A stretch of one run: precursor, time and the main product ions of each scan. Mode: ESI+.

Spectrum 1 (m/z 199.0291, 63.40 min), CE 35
           m/z intensidad (%)
-----------------------------
       69.0820             22
       80.9742             26
       83.0470             49
       92.9792             28
       94.9810             26
       96.9305             56
      107.0368             34
      111.0542             23
      121.1235             25
      157.8929            100

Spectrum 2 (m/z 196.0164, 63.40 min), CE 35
           m/z intensidad (%)
-----------------------------
       88.9044              4
      133.0330              7
      138.0533            100
      139.1278             17
      154.9910             87
      168.1774              4
      177.0848             15
      178.1580             11

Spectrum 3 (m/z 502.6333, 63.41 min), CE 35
           m/z intensidad (%)
-----------------------------
      264.2481             12
      362.3717             21
      460.9224             14
      466.3825             18
      483.7509             56
      484.5270            100
      485.2847             59
      486.7916             17
      488.4355             14
      495.5497             22

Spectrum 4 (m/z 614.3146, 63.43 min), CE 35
           m/z intensidad (%)
-----------------------------
      313.3049             32
      335.2072             26
      367.4445             24
      526.1489             22
      546.1650             31
      557.4341             26
      591.8104             41
      595.8018            100
      596.4921             33
      598.9771             51

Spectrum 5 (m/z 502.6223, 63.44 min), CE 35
           m/z intensidad (%)
-----------------------------
      412.2747             22
      443.2711             21
      453.2094             22
      458.8701             31
      461.0459             41
      470.5717             29
      482.3251             29
      484.4228             61
      485.3632            100
      498.3483             31

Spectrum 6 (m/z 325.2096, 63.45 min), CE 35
           m/z intensidad (%)
-----------------------------
      268.1649             72
      269.1697            100
      307.1245             15

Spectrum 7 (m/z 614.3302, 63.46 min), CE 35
           m/z intensidad (%)
-----------------------------
      459.2794             17
      540.7031             37
      542.4869             37
      568.5916             18
      572.2874             24
      578.5635             18
      595.4793             79
      596.2864            100
      597.1380             46
      601.9429             25

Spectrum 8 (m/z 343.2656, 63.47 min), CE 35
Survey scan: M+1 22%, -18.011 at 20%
           m/z intensidad (%)
-----------------------------
      325.2051            100

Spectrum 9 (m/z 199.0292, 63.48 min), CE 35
           m/z intensidad (%)
-----------------------------
       68.9357             21
       80.9970             24
       83.0292             43
       93.0159             18
       95.0547             21
       97.0454             35
      107.0316             33
      110.8569             21
      121.1106             30
      157.9400            100

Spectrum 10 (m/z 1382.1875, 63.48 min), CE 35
           m/z intensidad (%)
-----------------------------
     1128.6018            100

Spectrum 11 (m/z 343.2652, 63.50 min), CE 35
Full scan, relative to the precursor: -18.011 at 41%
           m/z intensidad (%)
-----------------------------
      324.6723             25
      325.3007            100

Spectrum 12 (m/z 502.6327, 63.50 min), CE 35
           m/z intensidad (%)
-----------------------------
      306.0381             45
      324.6820             35
      456.3654             89
      457.3227             40
      466.5667             43
      478.8253             36
      483.9189             55
      485.1400            100
      488.9635             35
      493.8990             45

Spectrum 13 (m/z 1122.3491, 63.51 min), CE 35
           m/z intensidad (%)
-----------------------------
      666.1182             14
      778.2089             35
      779.2001              9
      878.2274             30
      879.0597             16
      890.0361             19
      891.3245             10
      907.8885              6
      990.1886            100
      991.2917             25

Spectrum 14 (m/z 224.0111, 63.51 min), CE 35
           m/z intensidad (%)
-----------------------------
      153.0928              9
      182.9997            100
      200.7655             10
      205.1964              5
      207.0717             26
      208.1049             15

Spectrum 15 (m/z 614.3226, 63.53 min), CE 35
           m/z intensidad (%)
-----------------------------
      405.3257             12
      523.1564             12
      528.5526             16
      570.5125             22
      578.3332             21
      593.2690             22
      595.1584             13
      596.3486            100
      597.1650             13
      605.5775             19

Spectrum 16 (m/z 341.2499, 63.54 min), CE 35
           m/z intensidad (%)
-----------------------------
      135.0044              5
      161.0250              5
      247.2186              6
      305.3483              5
      323.2871            100

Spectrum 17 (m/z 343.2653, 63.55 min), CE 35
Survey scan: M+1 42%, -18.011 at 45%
           m/z intensidad (%)
-----------------------------
      123.1057             46
      158.9202             41
      227.1551             42
      247.2333             48
      269.2716             29
      297.3371             31
      301.9855             45
      307.3259            100
      311.0682             39
      315.3895             61

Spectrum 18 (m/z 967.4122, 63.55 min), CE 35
           m/z intensidad (%)
-----------------------------
      715.3701              7
      795.6338             14
      824.9351             18
      881.3323             20
      903.1453             13
      913.2673             18
      939.8762             23
      946.9433             12
      948.9590            100
      949.7754             10

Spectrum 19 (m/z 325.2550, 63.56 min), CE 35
           m/z intensidad (%)
-----------------------------
      268.1323             29
      269.2007            100
      307.2874             12

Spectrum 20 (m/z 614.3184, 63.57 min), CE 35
           m/z intensidad (%)
-----------------------------
      463.8038             32
      493.7437             34
      523.6001             33
      524.3086             59
      533.5670            100
      568.0231             29
      595.5842             59
      596.2425             97
      597.2628             46
      605.4713             55

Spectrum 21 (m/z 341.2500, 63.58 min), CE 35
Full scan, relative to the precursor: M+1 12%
           m/z intensidad (%)
-----------------------------
      135.0687              4
      247.2466              5
      323.3431            100

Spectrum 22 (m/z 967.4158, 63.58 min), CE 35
           m/z intensidad (%)
-----------------------------
      797.6620             10
      819.4828             28
      830.1066             69
      908.4843             42
      928.9995            100
      944.6126             73
      950.5284             54
      964.9827             37

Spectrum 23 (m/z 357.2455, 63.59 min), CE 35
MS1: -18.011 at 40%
           m/z intensidad (%)
-----------------------------
      315.8942              9
      321.2586             11
      339.2894            100

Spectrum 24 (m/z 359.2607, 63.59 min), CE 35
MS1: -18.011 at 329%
           m/z intensidad (%)
-----------------------------
      251.2778              6
      282.8817              5
      313.7866              4
      314.6570              5
      315.9487              4
      317.9563              5
      323.2034             15
      341.3859            100

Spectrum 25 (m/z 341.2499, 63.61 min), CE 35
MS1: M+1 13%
           m/z intensidad (%)
-----------------------------
      135.0728              4
      247.2050              4
      323.2399            100

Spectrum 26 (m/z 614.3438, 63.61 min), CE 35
           m/z intensidad (%)
-----------------------------
      397.2329              9
      409.3809             12
      542.6700              8
      561.1592             11
      567.9037             49
      578.2861             13
      595.6772            100
      596.6794             27
      602.0353             17
      604.8137             29

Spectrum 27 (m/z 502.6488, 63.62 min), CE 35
           m/z intensidad (%)
-----------------------------
      281.0472             35
      334.2923             37
      459.0203             33
      461.0780             45
      461.8021             30
      464.0899             24
      466.9993             23
      479.4224             77
      484.6741             57
      485.3970            100

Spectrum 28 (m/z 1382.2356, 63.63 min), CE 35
           m/z intensidad (%)
-----------------------------
     1361.3552            100
     1363.7094             29

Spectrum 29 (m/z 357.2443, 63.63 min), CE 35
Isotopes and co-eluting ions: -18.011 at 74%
           m/z intensidad (%)
-----------------------------
      316.0431             10
      321.3227             10
      339.3120            100

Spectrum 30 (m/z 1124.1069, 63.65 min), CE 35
           m/z intensidad (%)
-----------------------------
      544.9376             24
      779.0867             38
      792.1404             32
      992.3191             86
     1104.0262            100

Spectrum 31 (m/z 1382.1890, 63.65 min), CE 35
           m/z intensidad (%)
-----------------------------
     1307.2883             29
     1317.9666            100
     1364.5415             87
     1375.1415             46

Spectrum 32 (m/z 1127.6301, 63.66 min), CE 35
           m/z intensidad (%)
-----------------------------
      751.5101             52
      785.2016             43
      935.1827            100
     1060.4397             27
     1068.1860             19

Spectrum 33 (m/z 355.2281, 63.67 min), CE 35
           m/z intensidad (%)
-----------------------------
      267.0274              4
      313.8688             25
      331.2578              4
      337.1501            100

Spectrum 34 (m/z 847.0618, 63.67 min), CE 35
           m/z intensidad (%)
-----------------------------
      678.6566              9
      750.5414              6
      785.7549             46
      788.3334             28
      793.0203             21
      795.7948             45
      808.8943             22
      811.1904             56
      823.9120            100
      828.9361             65

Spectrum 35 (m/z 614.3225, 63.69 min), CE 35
           m/z intensidad (%)
-----------------------------
      492.7836             37
      532.2175             56
      534.4927             48
      567.6381            100
      568.8339             51
      578.4709             77
      582.8935             45
      595.6693             56
      596.3461             64
      605.2769             73

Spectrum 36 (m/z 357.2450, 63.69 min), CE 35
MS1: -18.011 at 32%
           m/z intensidad (%)
-----------------------------
      315.9943              5
      321.3138              7
      339.3274            100

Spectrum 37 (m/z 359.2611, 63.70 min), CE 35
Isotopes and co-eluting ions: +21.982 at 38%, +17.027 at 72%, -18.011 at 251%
           m/z intensidad (%)
-----------------------------
      271.0306              5
      313.3798              6
      318.0628              5
      323.3309             14
      341.3656            100
      345.8709              5

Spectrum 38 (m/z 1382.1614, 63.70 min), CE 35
           m/z intensidad (%)
-----------------------------
     1306.7941             38
     1337.6869            100

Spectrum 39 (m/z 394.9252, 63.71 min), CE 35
           m/z intensidad (%)
-----------------------------
      335.3018              5
      376.3922             42
      377.3482            100
      385.8882              8

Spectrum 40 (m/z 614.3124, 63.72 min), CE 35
           m/z intensidad (%)
-----------------------------
      233.2188             25
      513.3745             21
      522.9762             23
      525.2742             26
      533.3124             21
      534.6939             24
      567.8660             22
      595.7756             67
      596.4923            100
      597.6275             30

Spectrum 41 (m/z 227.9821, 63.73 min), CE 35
           m/z intensidad (%)
-----------------------------
      186.9495            100
      207.0974              5

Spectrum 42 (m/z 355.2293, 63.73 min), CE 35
           m/z intensidad (%)
-----------------------------
      313.8416             38
      319.2352              6
      327.2957             15
      337.1249            100

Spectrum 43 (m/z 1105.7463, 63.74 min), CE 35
           m/z intensidad (%)
-----------------------------
      948.5632             48
      977.1216             66
     1079.3469             38
     1081.3176            100
     1088.2081             50
     1091.2095             89

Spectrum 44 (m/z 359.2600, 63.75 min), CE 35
           m/z intensidad (%)
-----------------------------
      296.7351              6
      313.2033              7
      323.1250             14
      341.2494            100

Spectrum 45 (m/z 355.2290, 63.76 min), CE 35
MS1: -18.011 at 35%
           m/z intensidad (%)
-----------------------------
      261.1582              4
      267.1506              5
      313.8004             35
      319.1793              6
      326.3838             57
      337.2675            100

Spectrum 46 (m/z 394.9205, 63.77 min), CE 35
           m/z intensidad (%)
-----------------------------
      171.1848              5
      322.3407              5
      335.1788              5
      336.3696             11
      349.2913              7
      351.7328              5
      366.3307              5
      376.3506             35
      377.3834            100

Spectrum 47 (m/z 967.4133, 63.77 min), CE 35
           m/z intensidad (%)
-----------------------------
      461.0220             12
      685.1321             37
      787.2669             10
      900.8751             32
      922.1597              9
      931.0267             22
      946.2517             11
      948.8170             55
      949.4229            100
      950.8876             21

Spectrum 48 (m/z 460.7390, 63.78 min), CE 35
           m/z intensidad (%)
-----------------------------
      397.2356             38
      399.3103             29
      414.2290             51
      415.2488             35
      418.9427             34
      424.9994             39
      428.1416             20
      440.0315             25
      442.2860            100
      443.3411             42

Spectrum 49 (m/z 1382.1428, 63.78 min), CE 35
           m/z intensidad (%)
-----------------------------
      829.5494            100
     1327.6107             62
     1334.8002             41
     1365.4144             59

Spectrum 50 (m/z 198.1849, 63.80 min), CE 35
           m/z intensidad (%)
-----------------------------
       68.9901             35
       81.0185             39
       82.9499             81
       93.0432             33
       95.0490             66
       96.9847            100
      107.0636             43
      110.9613             28
      121.0271             41
      156.9902             30

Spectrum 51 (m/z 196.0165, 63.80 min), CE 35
           m/z intensidad (%)
-----------------------------
      106.9771              4
      138.0744             95
      138.9929             10
      148.9383              4
      154.9045            100
      160.0217              4
      163.0951              4
      177.0066             16
      178.1460             16
      184.1206             24

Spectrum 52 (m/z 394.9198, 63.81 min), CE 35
           m/z intensidad (%)
-----------------------------
      335.2971              5
      349.2536              7
      353.3432              4
      359.3981              5
      376.2732             26
      377.3937            100

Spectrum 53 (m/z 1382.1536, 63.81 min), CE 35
           m/z intensidad (%)
-----------------------------
     1364.4055            100

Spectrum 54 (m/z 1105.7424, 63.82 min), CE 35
           m/z intensidad (%)
-----------------------------
      735.8033             89
      815.2979             53
      856.8197             31
      979.0593             27
     1007.6582             54
     1060.0283             55
     1061.8346             72
     1062.6035             82
     1069.6490             67
     1087.7878            100

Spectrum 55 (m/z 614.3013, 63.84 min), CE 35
           m/z intensidad (%)
-----------------------------
      511.5434             23
      533.2303             39
      567.5240             28
      568.2295             68
      576.9068             23
      583.2510             40
      595.0148             49
      595.9858            100
      597.3148             53
      605.3050             22

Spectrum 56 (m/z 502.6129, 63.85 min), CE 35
           m/z intensidad (%)
-----------------------------
      180.7888             19
      330.1270             18
      343.4073             34
      409.4872             38
      426.3293             19
      438.4347             17
      439.2614             18
      474.0363             24
      484.2572             55
      485.3222            100

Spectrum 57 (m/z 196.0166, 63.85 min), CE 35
           m/z intensidad (%)
-----------------------------
      132.9098              5
      135.0587              9
      138.0223            100
      139.0320             11
      150.9926             10
      151.9872              9
      154.8631             79
      172.8056              5
      177.1649             18
      187.1948              4

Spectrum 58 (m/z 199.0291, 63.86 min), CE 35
           m/z intensidad (%)
-----------------------------
       69.0915             16
       80.9276             22
       93.0508             24
       95.0117             24
       96.9908             40
      100.0783             18
      107.0746             28
      111.0485             18
      121.0313             22
      158.0469            100

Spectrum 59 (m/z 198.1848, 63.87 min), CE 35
           m/z intensidad (%)
-----------------------------
       69.0263             59
       81.0106             58
       83.0105            100
       94.9763             54
       97.0539             91
       99.9611             42
      107.0767             69
      110.9984             46
      121.0784             60
      180.0874             37

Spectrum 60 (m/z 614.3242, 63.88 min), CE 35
           m/z intensidad (%)
-----------------------------
      287.0779             20
      380.2890             19
      397.3954             30
      407.1636             24
      499.7825             19
      533.5583             52
      567.4326             69
      570.6390             29
      585.8871             27
      596.0584            100

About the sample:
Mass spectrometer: LTQ-FT (Thermo Fisher Scientific)
Run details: blank or medium control
Study: LC-MS analysis of parsley
Repository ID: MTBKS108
